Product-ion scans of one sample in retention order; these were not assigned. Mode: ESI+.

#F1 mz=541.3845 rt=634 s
116.0702:4
224.0802:4
282.2794:4
318.2130:16
521.3681:5
538.3614:7
538.5059:4
539.3672:28
539.4193:6
541.3860:100

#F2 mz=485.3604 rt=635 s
135.0765:3
187.1475:3
203.0663:2
331.7532:3
340.3334:3
341.3063:3
437.3644:3
482.3914:3
483.3465:100
485.3592:78

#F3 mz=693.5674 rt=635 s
351.2852:52
352.2901:10
353.2981:5
363.2860:10
365.2985:18
366.3047:5
691.3781:5
691.4198:11
691.5016:9
693.5642:100

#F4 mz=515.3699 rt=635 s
163.0739:8
255.2161:5
262.1499:9
298.2563:5
411.3353:15
462.2615:5
512.3900:5
512.5007:10
513.3552:100
515.3697:92

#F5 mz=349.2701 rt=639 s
349.2707:100

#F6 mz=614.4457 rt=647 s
176.0704:9
264.2437:9
308.1575:10
389.3420:13
426.3705:10
611.4296:32
611.5013:30
612.4258:19
612.5025:30
614.4504:100

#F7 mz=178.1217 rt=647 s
118.0858:12
119.0399:7
120.0551:13
122.0606:10
137.0979:7
153.9373:6
161.0598:11
178.1201:100

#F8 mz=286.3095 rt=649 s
85.1028:11
118.0720:9
124.0907:6
143.0001:6
227.0780:5
243.0851:4
259.8981:4
264.8871:4
268.2999:6
286.3053:100

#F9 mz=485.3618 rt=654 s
274.0596:6
275.1945:7
351.1999:7
450.3793:7
467.3579:6
470.3212:5
482.3037:5
483.2428:6
483.3550:14
485.3579:100

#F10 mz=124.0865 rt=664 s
115.9664:2
124.0865:100

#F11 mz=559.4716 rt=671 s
125.1301:15
133.1015:12
149.1300:11
264.2101:13
304.2359:11
461.3665:10
556.4103:12
557.3937:26
557.4557:82
559.4755:100

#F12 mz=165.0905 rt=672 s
120.0798:12
124.0860:14
137.0916:9
165.0889:100

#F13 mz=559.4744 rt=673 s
83.0882:8
121.0997:12
133.1012:7
187.1449:8
235.1690:8
305.2601:9
556.4069:8
557.3942:26
557.4595:66
559.4708:100

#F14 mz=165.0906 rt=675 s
108.0572:6
120.0796:8
124.0495:12
124.0969:13
137.1026:13
148.0884:10
149.0239:7
165.0921:100

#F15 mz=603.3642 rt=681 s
174.9864:4
187.1115:4
279.2277:7
334.2382:7
583.4645:4
600.4581:16
600.4760:18
601.4543:16
601.4867:25
603.3651:100

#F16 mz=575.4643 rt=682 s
279.2316:78
389.3408:32
461.3535:44
557.4583:53
559.4683:45
560.4788:46
572.4324:62
573.4005:47
573.4496:44
575.4704:100

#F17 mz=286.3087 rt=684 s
97.1018:38
98.9389:48
135.1156:36
192.8783:66
215.8948:61
226.0906:50
261.8937:50
265.0701:46
279.9129:100
284.2950:79

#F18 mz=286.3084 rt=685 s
85.1079:94
89.0587:74
123.1183:74
193.1251:90
215.8927:74
227.0870:100
229.8918:84
235.8865:74
243.8887:81
284.2860:77

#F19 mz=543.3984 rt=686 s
133.1001:5
157.0636:4
219.1367:7
262.1506:6
529.4259:5
540.2905:5
540.3569:6
540.4008:5
541.3856:91
543.3975:100

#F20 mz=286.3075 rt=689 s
85.1009:10
86.1045:8
125.0641:20
165.0842:13
201.1066:9
210.8889:11
232.8676:15
279.9196:10
284.2921:51
286.3050:100

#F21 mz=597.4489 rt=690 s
95.0853:6
229.1486:6
249.2008:6
318.2150:12
577.4728:7
581.4467:6
594.4359:7
595.4258:13
595.5098:8
597.4433:100

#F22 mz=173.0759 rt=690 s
128.1072:10
130.0610:10
133.9289:11
151.9330:9
173.0794:100

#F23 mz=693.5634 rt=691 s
331.2650:8
355.2599:63
356.2689:12
373.2711:13
637.5219:17
690.4807:10
690.5706:12
691.4374:10
691.5267:11
693.5661:100

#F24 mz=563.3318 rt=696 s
264.2631:9
543.4702:11
544.5073:7
548.5363:16
549.5411:7
560.4312:6
560.4744:23
561.4008:11
561.4836:49
563.3341:100

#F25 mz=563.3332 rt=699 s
83.0888:8
109.1018:9
264.2668:22
279.2350:7
543.4709:8
548.5375:20
560.4669:17
561.4219:19
561.4849:100
563.3334:68

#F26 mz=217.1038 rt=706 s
80.9495:7
133.9277:12
135.0766:10
169.9496:12
194.9659:7
206.0488:11
217.1027:100

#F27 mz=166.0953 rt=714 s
120.0805:13
124.0873:58
125.0164:17
125.0782:13
133.9656:5
148.0911:10
155.9801:10
166.0966:100

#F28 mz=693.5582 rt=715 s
229.1396:10
326.3080:12
552.5297:84
553.5352:61
554.5405:14
689.5542:7
690.5504:9
691.4571:8
691.5307:17
693.5582:100

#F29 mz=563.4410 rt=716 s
101.0712:100
264.2755:8
525.4574:6
543.4732:11
545.4946:6
548.5417:6
560.4865:9
561.3320:6
561.4165:17
561.4866:73

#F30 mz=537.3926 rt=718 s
173.0932:9
191.1022:6
201.0832:10
243.1319:9
258.1571:45
279.0865:5
499.4425:5
511.3480:5
535.3699:5
537.3906:100

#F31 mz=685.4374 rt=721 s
137.0452:3
184.0743:5
205.1890:3
215.1361:4
237.0984:5
401.3714:3
665.4542:4
683.4769:4
683.5256:13
685.4349:100

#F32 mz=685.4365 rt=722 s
179.1062:4
184.0754:9
320.2628:4
569.3734:6
681.4965:4
682.4986:4
682.5462:6
683.4455:6
683.5402:10
685.4362:100

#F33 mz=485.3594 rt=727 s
135.0796:3
313.2663:2
387.7771:2
409.3126:2
431.2720:2
437.3261:2
438.3401:2
468.3226:6
483.3438:59
485.3595:100

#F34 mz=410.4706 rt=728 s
223.0888:4
297.0795:3
303.0297:3
326.1806:3
364.3301:3
370.0649:7
410.4720:100

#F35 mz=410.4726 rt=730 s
75.0451:3
168.9686:3
204.0216:2
227.0197:3
336.3669:3
353.3208:4
410.4718:100

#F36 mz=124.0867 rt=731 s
83.0604:1
124.0861:100

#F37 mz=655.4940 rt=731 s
97.1049:7
226.8697:8
565.4553:7
591.4747:9
636.4572:8
652.4912:9
653.2875:7
653.4447:9
653.5165:15
655.4904:100

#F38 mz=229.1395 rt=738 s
145.9482:6
148.0874:24
163.9646:6
227.1720:5
229.1420:100

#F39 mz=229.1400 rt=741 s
146.1080:8
148.0881:6
170.0919:5
186.9820:11
190.1308:6
212.1263:6
229.1416:100

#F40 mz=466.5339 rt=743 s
81.0715:4
97.0956:4
151.1356:4
209.0051:4
301.0519:4
348.9764:4
404.7974:4
463.3065:4
464.4096:6
466.5362:100

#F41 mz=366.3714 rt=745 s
83.0658:29
128.1105:28
149.1280:24
197.1343:25
233.2219:30
256.2720:28
282.3095:27
336.3398:32
350.1592:27
364.3609:100

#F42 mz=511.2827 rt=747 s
119.0892:11
142.9364:100
144.9403:12
153.0893:32
319.2582:53
330.2616:12
339.2811:10
459.3448:31
509.2501:15
511.2842:18

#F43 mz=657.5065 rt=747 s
227.1447:3
235.1269:7
445.3590:4
517.3813:9
518.3912:3
583.4665:3
654.5143:5
655.4458:4
655.5119:37
657.5053:100

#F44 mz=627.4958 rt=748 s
318.2212:5
331.2579:2
346.2484:4
372.1053:3
607.4709:4
609.4948:6
624.4748:12
625.3344:5
625.4790:88
627.4961:100

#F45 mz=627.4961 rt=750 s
175.1105:3
279.2313:4
318.2178:4
346.2401:7
609.4943:6
623.4608:3
624.4669:18
624.5323:4
625.4800:100
627.4938:83

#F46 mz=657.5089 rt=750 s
101.0726:5
235.1288:6
399.2119:4
497.4390:4
641.4984:4
654.4802:5
654.5658:7
655.3781:5
655.5223:24
657.5074:100

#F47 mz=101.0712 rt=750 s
98.0077:6
101.0708:100

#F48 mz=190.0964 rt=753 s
149.0840:7
190.0950:100

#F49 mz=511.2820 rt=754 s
142.9376:100
143.9428:6
175.1471:12
201.1680:6
319.2531:8
459.3342:7
475.4092:6
508.3595:7
509.5715:9
511.2743:14

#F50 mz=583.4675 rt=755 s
109.1033:3
235.1299:6
264.2695:4
491.4460:4
563.4883:3
569.4835:4
580.6400:6
581.4448:26
581.6406:4
583.4687:100

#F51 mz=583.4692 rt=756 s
236.1405:6
282.3159:5
284.3013:6
391.3532:5
424.3716:6
566.5536:6
580.6349:6
581.4177:21
581.4530:29
583.4693:100

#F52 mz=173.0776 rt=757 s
130.0597:36
173.0762:100

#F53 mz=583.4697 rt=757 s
282.3162:8
566.5441:9
569.4966:8
580.4808:9
580.6409:8
581.3740:14
581.4113:31
581.4489:24
581.6411:8
583.4690:100

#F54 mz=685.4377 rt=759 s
207.1795:8
360.2563:9
565.5248:7
583.4594:7
654.0803:7
664.5505:7
682.5226:14
683.4612:9
683.5203:38
685.4391:100

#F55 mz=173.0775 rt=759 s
130.0602:38
167.9609:11
173.0762:100

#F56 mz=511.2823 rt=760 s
142.9361:100
143.9351:10
264.2722:14
270.2834:9
283.2639:9
294.2376:12
310.2695:9
508.5662:10
509.3914:25
511.2830:21

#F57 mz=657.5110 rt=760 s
201.1532:2
307.2570:3
569.4811:2
617.4037:2
622.4247:2
643.4999:2
654.4860:4
655.4117:2
655.5246:23
657.5104:100

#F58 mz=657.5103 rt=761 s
101.0733:4
118.0874:4
235.1239:4
371.2802:4
485.3863:4
528.3498:4
654.4500:5
654.5236:11
655.5119:23
657.5051:100

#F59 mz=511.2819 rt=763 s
123.1160:5
142.9071:6
142.9390:100
160.9465:15
339.2927:7
458.3111:6
469.3195:6
508.5409:7
509.3916:11
511.2809:36

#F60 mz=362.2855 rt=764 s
106.0651:100
107.0672:7
157.0210:8
169.0355:6
185.0122:11
242.0515:8
247.0930:6
328.2989:8
340.2310:9
360.1920:7

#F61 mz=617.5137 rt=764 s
263.2285:9
334.2408:24
429.3688:10
525.4636:10
603.5074:11
614.5196:21
615.4337:10
615.4684:9
615.5325:100
617.5199:48

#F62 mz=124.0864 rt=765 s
123.0529:4
123.0905:9
123.9639:3
124.0395:10
124.0626:3
124.0866:100

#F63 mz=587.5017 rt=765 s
123.1192:10
264.2696:12
282.2747:17
429.3771:14
550.5073:13
568.5257:15
569.4908:19
584.4721:40
585.4839:77
587.5084:100

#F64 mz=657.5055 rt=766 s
145.0553:4
187.1434:4
201.1687:4
334.2290:4
519.3881:4
646.0527:4
654.5029:12
655.4370:6
655.5258:42
657.5103:100

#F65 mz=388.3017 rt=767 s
106.0656:100
107.0676:20
147.0907:3
171.0889:4
217.1239:3
233.0284:3
255.1193:3
386.1990:7
386.2964:8
386.3432:3

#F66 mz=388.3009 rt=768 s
97.1056:5
106.0654:100
107.0654:17
165.0883:5
329.3194:5
351.1973:7
354.3218:5
369.2870:10
369.7456:7
386.1844:5

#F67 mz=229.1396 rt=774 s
154.1093:8
188.9768:7
189.1147:3
229.1387:100

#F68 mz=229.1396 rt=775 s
175.0999:10
188.1134:5
211.1189:6
229.1395:100

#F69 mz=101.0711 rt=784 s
100.0762:16
100.5084:5
100.5780:3
101.0699:100

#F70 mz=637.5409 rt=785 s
237.2193:32
279.2303:36
527.4844:100
528.4888:39
545.4968:93
619.5269:37
634.5094:79
635.4449:30
635.4987:92
637.5468:55

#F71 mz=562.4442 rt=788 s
181.1216:6
263.2354:10
391.3920:7
527.4895:7
545.4575:6
545.4896:11
559.3869:12
559.4648:15
560.4719:12
562.4435:100

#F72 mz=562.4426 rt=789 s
265.2491:8
527.4759:8
543.4705:13
544.5085:9
545.4850:17
547.5045:10
559.3825:11
559.4724:21
560.4800:20
562.4430:100

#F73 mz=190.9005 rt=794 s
107.0584:68
122.0722:43
125.0680:100
130.0901:80
134.0741:62
146.9148:40
149.9328:37
164.1096:43
185.9688:37
190.9038:35

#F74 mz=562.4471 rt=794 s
121.1073:9
262.2530:17
264.2700:14
526.4984:12
543.4828:15
559.3803:12
559.4667:35
559.5181:11
560.4634:11
562.4479:100

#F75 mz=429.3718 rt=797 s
85.1029:13
149.0975:13
151.1555:7
165.0923:77
166.0916:10
190.1049:8
191.1046:13
275.1955:9
427.3094:8
429.3676:100

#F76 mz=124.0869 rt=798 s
123.0491:4
123.0905:19
123.9660:4
124.0382:28
124.0879:100

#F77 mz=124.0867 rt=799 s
84.0488:3
124.0867:100

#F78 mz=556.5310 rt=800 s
252.2718:21
264.2677:75
282.2792:41
312.2496:20
518.4913:30
520.5152:22
536.5073:66
537.5123:33
538.5103:21
556.5334:100

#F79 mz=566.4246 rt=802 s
173.0919:64
243.1350:13
258.1568:86
259.1609:17
264.2678:20
265.2553:17
330.2527:82
331.2520:14
545.5095:19
566.4249:100

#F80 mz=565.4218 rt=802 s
173.0927:12
258.1556:21
259.1600:6
264.2654:33
265.2648:11
330.2537:19
405.3757:7
544.5119:20
545.5065:11
565.4223:100

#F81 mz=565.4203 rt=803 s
173.0933:9
258.1556:14
259.1532:6
264.2657:18
330.2485:17
544.5043:17
545.5076:12
562.4970:8
563.4522:7
565.4212:100

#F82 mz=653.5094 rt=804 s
328.3124:6
346.2335:8
559.4993:6
584.4932:7
587.4521:5
617.4372:5
619.4108:5
650.4799:8
651.4958:30
653.5143:100

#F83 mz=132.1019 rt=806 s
86.0978:94
87.0952:8
98.0112:8
110.0168:9
111.0203:8
115.9498:5
120.9591:5
121.9708:8
123.9679:5
132.1045:100

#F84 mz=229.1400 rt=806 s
85.1011:17
149.0711:23
150.0686:10
163.9693:10
183.0950:13
186.1109:11
186.9796:10
211.1341:11
229.1395:100

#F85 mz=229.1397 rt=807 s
79.9402:4
145.9564:4
163.9674:15
189.1120:7
215.0921:4
229.1412:100

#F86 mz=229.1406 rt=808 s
109.0757:7
145.9481:5
163.9651:7
184.8801:7
186.9592:7
187.9811:8
188.0891:12
190.1303:6
229.1379:100

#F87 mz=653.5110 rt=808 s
151.1434:5
287.1733:5
308.2515:7
326.2623:5
346.2413:6
650.4930:8
650.5908:4
651.3806:5
651.4852:28
653.5079:100

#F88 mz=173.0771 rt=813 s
104.0226:8
130.0628:27
146.0885:11
173.0750:100

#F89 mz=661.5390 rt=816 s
161.0971:4
223.1366:5
358.2380:6
551.3432:6
620.3952:5
621.4125:5
658.4594:9
658.5515:12
659.5273:78
661.5341:100

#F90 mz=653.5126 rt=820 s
246.1861:7
344.2287:16
345.2368:14
346.2325:13
635.5378:8
637.5145:7
650.4618:9
651.4307:11
651.4947:33
653.5142:100

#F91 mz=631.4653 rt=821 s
173.0563:8
267.1327:24
324.2038:32
325.2085:10
613.4911:6
628.4973:14
629.4463:20
629.5096:55
629.5573:13
631.4670:100

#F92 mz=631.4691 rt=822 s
131.0082:7
267.1364:16
268.1335:6
324.2045:43
325.2076:11
393.3283:6
629.3177:7
629.4642:8
629.5125:72
631.4723:100

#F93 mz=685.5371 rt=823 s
101.0718:11
183.1606:2
207.1320:2
263.1590:3
411.2321:2
445.3660:3
585.4581:3
682.5383:4
683.5244:28
685.5363:100

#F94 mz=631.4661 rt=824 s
267.1335:13
305.2495:4
324.2052:22
325.2105:7
613.5190:9
628.5078:7
628.6205:5
629.4483:5
629.5100:33
631.4681:100

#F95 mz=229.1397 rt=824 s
119.9755:8
141.9819:13
145.9521:8
148.0816:11
163.9614:10
184.8741:7
186.9796:10
189.1117:11
211.1261:8
229.1387:100

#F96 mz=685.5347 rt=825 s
101.0697:10
263.1597:7
585.4429:3
592.1126:2
667.1021:2
682.5505:2
682.6335:2
683.4477:2
683.5273:13
685.5383:100

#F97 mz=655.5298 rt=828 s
247.1637:3
346.2499:7
357.2928:4
587.4532:5
589.4622:6
652.4749:4
652.5050:4
653.4471:4
653.5128:78
655.5231:100

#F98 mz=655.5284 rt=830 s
233.1532:3
245.1470:3
247.1681:3
346.2517:7
348.2685:5
652.4324:3
652.5033:7
652.5604:3
653.5104:66
655.5278:100

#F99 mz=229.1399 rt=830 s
107.0355:9
121.9705:7
145.9520:3
148.0850:7
194.0660:5
204.9723:5
204.9921:5
211.1267:4
226.0273:7
229.1375:100

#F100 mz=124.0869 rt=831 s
123.0910:24
123.9641:1
124.0390:6
124.0877:100

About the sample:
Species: Mus musculus
Mass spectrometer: maXis
Study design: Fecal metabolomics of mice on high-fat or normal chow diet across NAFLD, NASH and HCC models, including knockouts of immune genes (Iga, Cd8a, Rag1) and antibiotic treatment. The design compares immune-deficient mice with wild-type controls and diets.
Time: 6 months
Health: T1d, NASH driven HCC
Method: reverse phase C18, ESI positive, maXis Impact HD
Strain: C57Bl/6
Antibiotics: none
Material: feces
Extract: ethanol-water (9:1)
Treatment: high-fat diet
Study: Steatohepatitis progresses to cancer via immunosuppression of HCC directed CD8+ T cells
